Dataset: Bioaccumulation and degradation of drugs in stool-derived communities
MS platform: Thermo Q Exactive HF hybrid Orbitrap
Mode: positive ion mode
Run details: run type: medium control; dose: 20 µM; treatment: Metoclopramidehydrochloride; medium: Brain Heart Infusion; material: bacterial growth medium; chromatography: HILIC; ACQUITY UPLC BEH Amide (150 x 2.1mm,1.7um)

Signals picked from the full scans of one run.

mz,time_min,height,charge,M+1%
455.2253,2.89,9.0e5,1,43
386.2037,2.89,7.9e5,-,-
764.3643,2.89,7.0e5,-,-
474.2674,2.89,6.5e5,-,-
370.1724,2.89,6.1e5,-,-
263.6348,2.89,5.4e5,-,-
295.0964,2.89,5.4e5,-,-
548.2935,2.89,5.3e5,-,-
369.1880,2.89,5.2e5,-,-
547.2907,2.89,5.1e5,-,-
612.3722,2.89,4.7e5,-,-
528.3146,2.89,4.2e5,-,-
402.1985,2.89,3.7e5,-,-
205.0820,2.90,4.5e6,1,10
338.1824,2.90,4.1e6,1,16
163.0714,2.90,3.2e6,-,-
189.1347,2.90,2.9e6,-,-
382.6861,2.90,2.6e6,2,53
348.1404,2.90,2.2e6,-,-
201.0871,2.90,2.0e6,-,-
631.2759,2.90,1.7e6,1,34
388.2556,2.90,1.6e6,-,-
490.2149,2.90,1.4e6,-,-
545.2561,2.90,1.1e6,-,-
504.2486,2.90,1.0e6,-,-
489.2766,2.90,9.2e5,2,50
406.1819,2.90,8.3e5,-,-
802.4463,2.90,8.3e5,1,49
489.2308,2.90,7.6e5,-,-
522.2670,2.90,7.6e5,-,-
275.1352,2.90,6.5e5,-,-
323.1450,2.90,6.3e5,-,-
621.8187,2.90,5.6e5,-,-
257.1608,2.90,5.6e5,-,-
240.0974,2.90,5.2e5,-,-
401.1781,2.90,5.1e5,-,-
363.2010,2.90,4.5e5,-,-
365.1819,2.90,4.4e5,-,-
437.2146,2.90,4.0e5,-,-
172.1207,2.90,3.9e5,-,-
558.3255,2.90,3.6e5,-,-
346.2087,2.90,3.2e5,-,-
310.1763,2.91,4.3e6,1,14
646.6618,2.91,3.9e6,3,106
259.1402,2.91,3.8e6,-,-
328.1063,2.91,3.6e6,-,-
178.0711,2.91,3.6e6,-,-
373.1720,2.91,3.4e6,1,14
74.0242,2.91,2.9e6,-,-
405.7112,2.91,1.2e6,2,58
561.2518,2.91,1.2e6,1,36
485.7722,2.91,9.8e5,2,57
208.0817,2.91,9.3e5,-,-
306.1297,2.91,7.6e5,-,-
368.6978,2.91,7.5e5,-,-
187.0714,2.91,6.6e5,-,-
264.1080,2.91,6.4e5,-,-
302.1349,2.91,6.1e5,-,-
339.1401,2.91,5.8e5,-,-
523.2248,2.91,5.5e5,-,-
597.3070,2.91,5.3e5,-,-
581.8149,2.91,5.1e5,-,-
132.0657,2.91,5.1e5,-,-
306.6892,2.91,5.0e5,-,-
449.1882,2.91,5.0e5,-,-
700.3260,2.91,4.7e5,-,-
886.4150,2.91,4.7e5,-,-
728.6963,2.91,4.6e5,-,-
70.0293,2.91,4.2e5,-,-
544.7727,2.91,4.1e5,-,-
383.1666,2.91,4.1e5,-,-
418.1932,2.91,3.9e5,-,-
324.0594,2.91,3.8e6,1,10
282.1185,2.91,3.1e6,-,-
204.0980,2.91,2.8e6,-,-
133.5844,2.91,2.4e6,-,-
220.0817,2.91,2.1e6,-,-
250.0923,2.91,1.7e6,-,-
403.2301,2.91,1.7e6,-,-
274.1035,2.91,1.7e6,-,-
408.2094,2.91,1.4e6,-,-
192.0867,2.91,1.3e6,-,-
259.0927,2.91,1.2e6,-,-
112.0508,2.91,1.1e6,-,-
556.2993,2.91,9.3e5,-,-
411.1616,2.91,7.4e5,-,-
389.2159,2.91,7.3e5,-,-
264.1191,2.91,7.2e5,-,-
546.2883,2.91,7.1e5,-,-
347.1562,2.91,7.1e5,-,-
304.6520,2.91,6.3e5,-,-
222.0973,2.91,6.3e5,-,-
590.2987,2.91,6.2e5,2,73
191.0664,2.91,6.1e5,-,-
388.1830,2.91,5.6e5,-,-
350.1562,2.91,5.2e5,-,-
279.1190,2.91,5.1e5,-,-
324.1841,2.91,5.0e5,-,-
317.1459,2.91,4.9e5,-,-
265.1949,2.91,4.5e5,-,-
279.1980,2.91,4.5e5,-,-
392.1662,2.91,4.0e5,-,-
295.1138,2.92,3.8e6,1,11
305.1456,2.92,3.4e6,1,12
303.2028,2.92,3.3e6,1,17
262.1036,2.92,2.4e6,-,-
161.1286,2.92,2.1e6,-,-
231.0977,2.92,1.4e6,-,-
238.0922,2.92,1.2e6,-,-
309.1295,2.92,9.7e5,-,-
344.2006,2.92,8.2e5,-,-
253.0856,2.92,8.0e5,-,-
292.1029,2.92,7.7e5,-,-
249.1452,2.92,7.6e5,-,-
378.1508,2.92,7.4e5,-,-
432.2444,2.92,7.0e5,-,-
283.1525,2.92,6.5e5,-,-
389.1670,2.92,5.9e5,-,-
666.6629,2.92,4.8e5,3,79
445.2773,2.92,4.5e5,-,-
171.1128,2.92,4.3e5,-,-
633.3457,2.92,4.1e5,-,-
476.2714,2.92,3.8e5,-,-
414.1272,2.92,3.4e5,-,-
197.0922,2.92,3.2e5,-,-
143.1054,2.93,4.1e6,-,-
253.1297,2.93,3.7e6,1,14
136.5897,2.93,2.9e6,-,-
285.2035,2.93,2.8e6,-,-
646.3232,2.93,1.7e6,-,-
361.2197,2.93,1.2e6,-,-
381.7111,2.93,1.0e6,-,-
313.1748,2.93,9.9e5,-,-
435.1726,2.93,7.2e5,-,-
143.6071,2.93,6.0e5,-,-
353.1559,2.93,5.6e5,-,-
195.1233,2.93,5.2e5,-,-
342.1774,2.93,4.9e5,-,-
272.1718,2.93,4.2e6,1,10
364.0654,2.93,3.5e6,-,-
234.1085,2.93,3.2e6,1,8
476.1991,2.93,3.0e6,1,20
589.3098,2.93,1.1e6,2,69
251.1918,2.93,9.6e5,-,-
404.2507,2.93,9.4e5,-,-
361.2083,2.93,9.2e5,-,-
436.2406,2.93,7.2e5,-,-
152.0568,2.93,7.1e5,-,-
93.0451,2.93,6.3e5,-,-
440.2385,2.93,5.0e5,-,-
111.0556,2.93,4.8e5,-,-
157.0744,2.94,3.4e6,-,-
446.2608,2.94,3.3e6,1,19
95.0608,2.94,1.3e6,-,-
221.0768,2.94,1.2e6,-,-
193.0819,2.94,1.1e6,-,-
83.0608,2.94,1.1e6,-,-
695.6736,2.94,1.1e6,3,86
261.1195,2.94,1.0e6,-,-
414.2463,2.94,1.0e6,-,-
582.3017,2.94,9.8e5,2,65
408.2342,2.94,8.6e5,-,-
158.0925,2.95,3.4e6,-,-
257.1974,2.95,2.0e6,-,-
400.2306,2.95,1.7e6,-,-
675.3306,2.95,1.6e6,-,-
675.2833,2.95,1.6e6,-,-
252.1344,2.95,1.4e6,-,-
175.7698,2.95,1.2e6,-,-
260.1718,2.95,1.1e6,-,-
174.4717,2.95,1.1e6,-,-
315.2028,2.95,1.0e6,-,-
290.2075,2.95,6.5e5,-,-
462.2554,2.95,4.2e5,-,-
530.3047,2.95,4.1e5,-,-
290.1827,2.95,4.0e5,-,-
457.2772,2.95,2.3e6,-,-
336.1403,2.95,1.4e6,-,-
315.7131,2.95,8.4e5,-,-
181.1566,2.95,8.2e5,-,-
388.2308,2.95,7.4e5,-,-
574.8067,2.95,6.9e5,2,89
241.1295,2.95,6.4e5,-,-
265.2387,2.95,5.6e5,-,-
322.7083,2.96,1.2e6,-,-
174.1350,2.96,1.1e6,-,-
275.1792,2.96,7.1e5,-,-
735.3724,2.96,6.7e5,-,-
517.2740,2.96,6.6e5,-,-
258.1871,2.96,5.2e5,-,-
460.2518,2.96,4.4e5,-,-
293.2184,2.97,3.3e6,-,-
138.1366,2.97,2.7e6,-,-
263.0875,2.97,2.5e6,-,-
577.2470,2.97,2.4e6,-,-
317.1934,2.97,1.9e6,-,-
101.1076,2.97,1.3e6,-,-
313.1869,2.97,1.2e6,-,-
147.6139,2.97,1.2e6,-,-
146.6142,2.97,1.1e6,-,-
